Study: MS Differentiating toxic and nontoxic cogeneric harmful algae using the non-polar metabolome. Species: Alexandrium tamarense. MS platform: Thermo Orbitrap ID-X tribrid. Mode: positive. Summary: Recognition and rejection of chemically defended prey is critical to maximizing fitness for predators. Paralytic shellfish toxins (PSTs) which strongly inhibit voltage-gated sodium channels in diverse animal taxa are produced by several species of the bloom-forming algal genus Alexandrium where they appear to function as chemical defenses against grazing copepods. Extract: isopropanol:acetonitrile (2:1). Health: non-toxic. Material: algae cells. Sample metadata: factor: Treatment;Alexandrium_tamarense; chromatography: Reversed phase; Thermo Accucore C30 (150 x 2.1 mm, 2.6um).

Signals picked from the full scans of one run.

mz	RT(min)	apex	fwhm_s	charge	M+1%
638.608	4.28	5.2e5	4	1	53
764.619	4.28	3.8e5	4	1	64
591.498	4.28	3.4e5	4	1	39
707.536	4.29	1.6e6	6	1	53
798.609	4.29	1.2e6	4	1	43
701.454	4.29	1.1e6	5	1	51
1438.024	4.29	5.0e5	4	1	77
753.468	4.29	4.8e5	5	1	44
750.603	4.29	3.2e5	5	1	48
924.692	4.30	4.5e5	5	1	79
794.651	4.31	1.0e6	4	1	43
970.682	4.31	6.9e5	4	1	63
827.599	4.31	5.1e5	4	1	47
768.635	4.32	1.1e6	4	1	59
810.573	4.32	8.2e5	4	1	56
690.507	4.32	5.5e5	5	-	-
694.505	4.32	5.6e5	4	1	45
1059.548	4.32	3.6e5	5	-	-
672.523	4.33	2.8e6	5	1	41
716.523	4.33	1.1e6	6	1	48
668.619	4.34	1.8e6	5	1	46
716.487	4.34	3.6e5	4	1	42
828.635	4.36	2.0e6	5	1	59
492.405	4.36	7.3e5	43	1	34
405.213	4.36	4.8e5	51	-	-
718.541	4.38	3.9e5	5	1	70
757.552	4.39	2.3e6	5	1	48
1448.003	4.39	1.6e6	4	1	101
478.389	4.39	1.6e6	17	-	-
751.470	4.39	1.3e6	6	1	52
935.553	4.39	7.3e5	5	1	58
800.619	4.39	7.1e5	4	1	42
814.635	4.39	5.8e5	6	1	77
695.503	4.39	4.3e5	4	1	67
715.566	4.40	2.1e6	5	1	42
713.514	4.40	1.2e6	5	1	49
698.539	4.40	9.4e5	4	1	45
386.277	4.40	4.4e5	3	-	-
894.682	4.41	2.8e6	4	1	68
385.274	4.41	1.0e6	4	-	-
803.483	4.41	5.0e5	5	1	64
774.547	4.41	3.4e5	4	-	-
1297.955	4.42	1.2e6	4	1	83
960.692	4.42	4.6e5	5	1	89
932.661	4.43	1.5e6	4	1	54
592.650	4.43	1.1e6	4	1	35
965.600	4.43	1.0e6	5	1	70
1002.739	4.43	1.0e6	4	1	57
1325.003	4.43	7.3e5	4	1	78
1016.755	4.43	6.2e5	4	1	64
691.635	4.43	3.2e5	5	1	53
563.467	4.43	1.2e6	6	1	42
392.288	4.43	6.1e5	15	-	-
677.619	4.43	6.0e5	4	1	54
844.666	4.43	4.6e5	3	1	33
761.677	4.44	1.6e6	6	1	56
569.435	4.44	1.2e6	4	1	48
608.525	4.44	1.1e6	6	1	47
545.456	4.44	1.1e6	6	1	42
635.572	4.44	6.8e5	5	1	47
631.512	4.44	3.6e5	3	-	-
1147.909	4.45	2.0e6	4	1	84
540.535	4.45	4.1e5	7	-	-
766.559	4.46	2.9e6	4	1	49
1174.956	4.46	9.5e5	4	1	88
733.645	4.46	7.1e5	5	1	48
1180.021	4.46	6.4e5	4	1	92
920.697	4.46	6.3e5	4	1	80
848.624	4.46	5.4e5	3	1	53
601.423	4.46	4.9e5	5	1	48
774.573	4.46	4.7e5	5	1	65
749.533	4.46	3.6e5	3	1	54
369.352	4.47	1.2e6	6	-	-
1365.055	4.47	6.4e5	4	1	90
1567.116	4.47	6.4e5	3	1	116
691.562	4.47	6.3e5	3	1	34
494.566	4.47	4.5e5	4	1	45
577.519	4.47	4.5e5	4	1	52
607.504	4.47	3.4e5	3	1	39
771.573	4.48	1.4e6	4	1	39
912.635	4.48	5.1e5	4	1	69
802.610	4.48	4.9e5	5	-	-
1098.714	4.48	4.4e5	6	1	77
634.552	4.48	4.0e5	2	-	-
944.718	4.48	3.3e5	13	1	39
606.509	4.49	1.0e6	4	1	43
819.512	4.49	8.1e5	3	1	50
338.342	4.49	5.1e5	6	1	21
554.493	4.49	3.4e5	4	1	52
656.525	4.50	1.4e6	4	1	39
846.609	4.50	9.3e5	5	1	50
851.564	4.50	7.1e5	2	1	49
896.640	4.50	6.0e5	4	1	66
611.465	4.50	5.8e5	3	-	-
661.480	4.50	5.2e5	3	1	32
1204.750	4.50	3.8e5	5	1	68
657.520	4.51	9.6e5	5	1	37
1197.924	4.51	4.3e5	3	1	99
668.525	4.52	8.3e5	3	1	35
1224.972	4.52	7.2e5	3	1	80
659.544	4.53	2.8e6	7	-	-
595.472	4.53	2.4e6	4	1	34
725.518	4.53	5.8e5	6	-	-
370.355	4.53	5.3e5	6	-	-
313.274	4.53	4.6e5	4	-	-
569.456	4.53	4.2e5	5	1	48
361.222	4.53	3.3e5	2	-	-
924.692	4.53	3.2e5	9	1	72
285.242	4.54	2.8e6	4	1	18
1221.924	4.54	2.0e6	4	1	63
651.439	4.54	1.7e6	4	1	49
682.541	4.54	1.5e6	4	1	46
173.448	4.54	6.1e5	4	-	-
587.467	4.54	4.8e5	4	-	-
1099.674	4.54	4.5e5	7	1	76
311.237	4.54	4.4e5	4	-	-
1242.984	4.54	3.5e5	3	1	61
720.562	4.55	2.9e6	3	1	45
750.586	4.55	1.1e6	4	1	45
1463.093	4.55	5.1e5	4	1	122
1364.064	4.55	4.1e5	2	-	-
848.588	4.55	1.5e6	4	1	55
660.547	4.55	5.9e5	6	-	-
703.452	4.56	5.2e5	5	1	47
660.577	4.56	4.6e5	3	-	-
525.572	4.59	3.6e5	6	1	37
610.184	4.60	6.1e5	4	1	29
511.556	4.60	5.3e5	7	1	48
717.651	4.61	1.7e6	4	1	50
774.609	4.61	9.4e5	3	1	48
780.635	4.62	1.4e6	4	1	49
754.619	4.62	1.4e6	5	1	46
661.480	4.63	1.5e6	6	1	45
684.556	4.63	7.7e5	6	1	53
1134.640	4.63	4.5e5	6	1	62
644.525	4.63	3.7e5	4	1	43
756.556	4.65	1.0e6	5	1	54
797.589	4.65	5.3e5	4	1	52
479.392	4.66	5.2e5	13	-	-
416.373	4.66	4.7e5	16	-	-
761.512	4.66	3.5e5	4	1	52
632.525	4.66	1.9e6	4	1	41
760.588	4.66	1.4e6	4	1	58
436.342	4.66	1.2e6	46	1	28
450.467	4.67	1.7e6	5	1	31
737.512	4.67	1.7e6	4	1	53
637.480	4.67	6.4e5	5	1	45
537.572	4.67	3.9e5	5	1	41
649.588	4.70	1.9e6	4	1	39
691.635	4.70	1.2e6	4	1	47
705.651	4.70	8.3e5	4	1	46
958.734	4.70	5.0e5	7	-	-
1230.035	4.71	4.9e5	3	1	85
1208.053	4.71	3.8e5	3	1	94
535.433	4.72	3.1e6	4	1	32
1138.956	4.72	1.5e6	4	1	76
530.478	4.72	5.7e5	4	1	39
949.605	4.72	3.9e5	4	1	61
986.708	4.72	3.4e5	6	1	65
1047.877	4.73	2.2e6	4	1	63
958.677	4.73	5.4e5	4	1	74
942.739	4.73	5.3e5	8	1	60
1028.755	4.74	6.6e5	4	1	75
1076.635	4.74	4.0e5	7	1	85
775.693	4.75	7.9e5	4	1	54
499.539	4.75	6.9e5	2	-	-
987.904	4.75	6.7e5	3	1	77
1027.654	4.75	6.6e5	4	1	58
780.576	4.75	4.9e5	5	-	-
1042.771	4.75	4.3e5	4	1	71
475.460	4.76	1.5e6	5	1	33
526.567	4.77	1.0e6	4	1	36
511.531	4.77	5.4e5	4	1	38
1123.909	4.77	3.6e5	3	1	67
568.614	4.77	3.6e5	4	-	-
498.536	4.78	2.6e6	4	1	38
497.515	4.78	1.2e6	4	1	43
843.755	4.78	9.5e5	5	1	69
993.054	4.78	8.7e5	3	1	62
1117.985	4.78	7.3e5	3	1	62
880.666	4.78	2.3e6	4	1	70
777.549	4.78	1.2e6	4	1	50
634.541	4.78	6.7e5	3	1	41
1063.936	4.78	6.5e5	3	1	65
1140.970	4.78	4.5e5	3	1	47
709.552	4.78	4.3e5	4	1	46
703.470	4.78	4.2e5	4	1	54
830.651	4.78	4.1e5	4	1	49
786.601	4.79	1.7e6	6	1	64
589.483	4.79	6.3e5	3	1	29
1275.972	4.79	6.1e5	3	1	83
665.514	4.79	5.0e5	4	1	55
617.551	4.79	4.0e5	4	1	46
811.547	4.79	3.8e5	4	1	57
571.472	4.79	3.4e5	3	1	42
1041.954	4.79	3.3e5	3	1	77
1203.029	4.80	5.7e5	3	1	89
1199.940	4.80	5.1e5	5	1	97
940.724	4.80	3.7e5	5	1	89
566.598	4.81	6.8e5	3	1	37
